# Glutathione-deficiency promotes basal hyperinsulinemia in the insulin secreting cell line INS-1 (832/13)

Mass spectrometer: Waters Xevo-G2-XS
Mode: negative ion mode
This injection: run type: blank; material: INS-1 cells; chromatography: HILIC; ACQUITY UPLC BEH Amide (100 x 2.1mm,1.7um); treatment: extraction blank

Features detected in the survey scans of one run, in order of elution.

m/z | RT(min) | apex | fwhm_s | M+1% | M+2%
236.076 | 6.27 | 2.5e4 | 3 | - | -
321.055 | 6.27 | 1.4e4 | 2 | - | -
495.143 | 6.27 | 1.1e4 | 2 | - | -
404.127 | 6.27 | 8.6e3 | 2 | - | -
496.158 | 6.27 | 7.9e3 | 3 | - | -
318.079 | 6.27 | 7.3e3 | 2 | - | -
116.034 | 6.28 | 1.9e4 | 3 | - | -
192.086 | 6.28 | 4.5e3 | 3 | - | -
588.230 | 6.29 | 9.3e3 | 3 | - | -
346.163 | 6.29 | 3.1e3 | 4 | 21 | -
507.214 | 6.30 | 2.3e4 | 3 | - | -
414.138 | 6.30 | 2.2e4 | 4 | - | -
520.219 | 6.30 | 1.3e4 | 3 | 13 | -
470.192 | 6.30 | 8.3e3 | 3 | - | -
519.215 | 6.30 | 6.7e3 | 4 | - | -
469.184 | 6.30 | 5.0e3 | 3 | - | -
239.087 | 6.30 | 4.4e3 | 4 | - | -
482.190 | 6.30 | 3.5e3 | 4 | - | -
427.146 | 6.30 | 3.3e3 | 4 | - | -
518.203 | 6.30 | 3.0e3 | 3 | - | -
391.123 | 6.30 | 3.7e4 | 3 | - | -
390.120 | 6.30 | 2.1e4 | 3 | - | -
387.116 | 6.30 | 1.5e4 | 4 | - | -
458.191 | 6.30 | 1.4e4 | 3 | 8 | 6
497.209 | 6.30 | 1.3e4 | 3 | - | -
457.187 | 6.30 | 7.6e3 | 3 | - | -
398.150 | 6.31 | 3.5e4 | 3 | - | -
351.142 | 6.31 | 2.1e4 | 3 | - | -
397.146 | 6.31 | 8.1e3 | 3 | - | -
410.158 | 6.31 | 5.5e3 | 3 | - | -
130.086 | 6.31 | 4.8e3 | 18 | - | -
472.207 | 6.31 | 3.9e3 | 3 | - | -
350.138 | 6.31 | 3.4e3 | 3 | - | -
405.113 | 6.31 | 2.9e3 | 2 | - | -
413.375 | 6.31 | 8.8e3 | 2 | - | -
570.236 | 6.31 | 3.8e3 | 3 | - | -
396.150 | 6.31 | 3.1e3 | 4 | - | -
495.175 | 6.31 | 2.9e3 | 2 | - | -
620.241 | 6.32 | 1.5e4 | 1 | 14 | -
619.241 | 6.32 | 8.0e3 | 3 | - | -
571.239 | 6.32 | 6.3e3 | 4 | - | -
525.154 | 6.32 | 5.8e3 | 3 | - | -
222.098 | 6.32 | 3.1e4 | 3 | 9 | 2
435.126 | 6.32 | 2.7e4 | 3 | 15 | -
315.080 | 6.32 | 2.1e4 | 3 | - | -
506.159 | 6.32 | 1.2e4 | 3 | - | -
386.117 | 6.32 | 1.0e4 | 4 | - | -
434.140 | 6.32 | 8.8e3 | 4 | - | -
314.096 | 6.32 | 7.2e3 | 3 | - | -
231.023 | 6.32 | 5.2e3 | 4 | - | -
526.167 | 6.32 | 4.4e3 | 4 | 26 | -
323.097 | 6.32 | 3.7e3 | 4 | - | -
345.090 | 6.32 | 3.5e3 | 3 | - | -
132.065 | 6.32 | 3.4e3 | 3 | - | -
406.127 | 6.32 | 3.3e3 | 2 | - | -
569.182 | 6.32 | 3.0e3 | 4 | - | -
204.086 | 6.32 | 3.0e3 | 3 | - | -
348.089 | 6.33 | 1.4e4 | 3 | 15 | -
620.247 | 6.33 | 1.1e4 | 2 | 19 | -
84.044 | 6.33 | 3.1e3 | 3 | - | -
259.093 | 6.33 | 3.0e3 | 3 | - | -
248.970 | 6.33 | 6.9e3 | 2 | - | -
351.065 | 6.34 | 1.1e4 | 2 | - | -
196.071 | 6.34 | 1.3e4 | 4 | - | -
443.139 | 6.34 | 5.8e3 | 4 | 25 | -
272.126 | 6.34 | 3.0e3 | 2 | - | -
316.113 | 6.35 | 1.8e4 | 5 | 15 | -
176.055 | 6.35 | 3.8e3 | 7 | - | -
642.248 | 6.35 | 3.0e3 | 2 | - | -
302.061 | 6.36 | 3.4e3 | 6 | - | -
322.071 | 6.36 | 3.0e3 | 3 | - | -
230.037 | 6.36 | 2.9e3 | 3 | - | -
287.094 | 6.36 | 1.1e4 | 1 | - | -
484.165 | 6.36 | 2.9e3 | 3 | - | -
392.092 | 6.37 | 8.9e3 | 3 | - | -
596.193 | 6.37 | 2.1e4 | 3 | 24 | -
150.058 | 6.37 | 1.0e4 | 3 | - | -
466.174 | 6.37 | 7.6e3 | 3 | 24 | -
567.195 | 6.37 | 5.2e3 | 11 | 29 | -
147.029 | 6.37 | 3.6e3 | 2 | - | -
610.207 | 6.37 | 3.4e3 | 2 | 32 | -
566.181 | 6.37 | 3.3e3 | 2 | - | -
132.047 | 6.37 | 3.1e3 | 3 | - | -
397.133 | 6.38 | 1.3e4 | 2 | - | -
133.051 | 6.38 | 1.2e4 | 2 | - | -
481.166 | 6.38 | 5.9e3 | 2 | - | -
106.067 | 6.38 | 5.0e3 | 3 | - | -
517.176 | 6.39 | 2.7e4 | 3 | 21 | 7
313.115 | 6.39 | 2.3e4 | 2 | - | -
193.072 | 6.39 | 7.0e3 | 2 | - | -
355.121 | 6.39 | 4.0e3 | 4 | - | -
312.111 | 6.39 | 3.9e3 | 2 | - | -
329.097 | 6.39 | 3.7e3 | 4 | - | -
475.165 | 6.39 | 3.5e3 | 8 | - | -
362.020 | 6.39 | 1.5e4 | 2 | 12 | 11
547.197 | 6.39 | 1.1e4 | 2 | - | -
427.143 | 6.39 | 1.1e4 | 3 | 30 | -
457.155 | 6.39 | 9.2e3 | 2 | 21 | -
847.287 | 6.39 | 4.8e3 | 3 | 45 | -
113.071 | 6.39 | 4.3e3 | 3 | - | -
